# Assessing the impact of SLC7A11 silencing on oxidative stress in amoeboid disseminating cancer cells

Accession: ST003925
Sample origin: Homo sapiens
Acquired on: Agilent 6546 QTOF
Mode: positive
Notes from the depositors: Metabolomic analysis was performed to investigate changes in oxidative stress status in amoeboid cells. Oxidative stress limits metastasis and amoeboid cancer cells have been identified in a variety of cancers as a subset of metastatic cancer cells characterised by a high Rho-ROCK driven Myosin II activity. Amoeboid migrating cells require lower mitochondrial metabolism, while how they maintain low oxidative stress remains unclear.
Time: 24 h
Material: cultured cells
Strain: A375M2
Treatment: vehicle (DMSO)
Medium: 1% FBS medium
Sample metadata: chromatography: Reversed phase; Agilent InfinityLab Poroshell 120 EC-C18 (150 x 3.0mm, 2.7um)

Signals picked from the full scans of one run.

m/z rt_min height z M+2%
841.014 10.24 8.0e3 - -
210.108 10.24 7.9e3 - -
966.855 10.24 7.5e3 - -
138.090 10.24 7.0e3 - -
309.128 10.24 6.9e3 - -
141.065 10.24 6.8e3 - -
684.966 10.24 6.6e3 - -
690.980 10.24 6.5e3 - -
114.054 10.24 6.1e3 - -
668.998 10.24 6.1e3 - -
968.854 10.24 5.8e3 - -
1121.006 10.24 5.2e3 - -
220.933 10.26 2.2e4 - -
699.401 10.26 9.1e3 - -
363.081 10.26 8.0e3 - -
499.051 10.26 6.1e3 - -
131.059 10.26 6.1e3 - -
477.061 10.26 5.7e3 - -
242.031 10.27 1.2e4 - -
158.968 10.27 5.3e3 - -
588.820 10.27 5.2e3 - -
202.923 10.29 8.6e3 - -
226.054 10.29 8.5e3 - -
928.829 10.29 5.3e3 - -
116.940 10.31 2.6e4 - -
158.080 10.31 2.0e4 - -
428.825 10.31 1.9e4 - -
130.085 10.31 1.9e4 - -
412.858 10.31 1.7e4 - -
223.092 10.31 8.4e3 - -
374.902 10.31 8.2e3 - -
136.930 10.31 7.7e3 - -
102.942 10.31 6.5e3 - -
236.908 10.31 5.8e3 - -
751.372 10.31 5.6e3 - -
626.769 10.31 5.3e3 - -
230.888 10.31 5.1e3 - -
102.924 10.32 3.0e4 - -
298.868 10.32 1.5e4 - -
434.841 10.32 1.3e4 - -
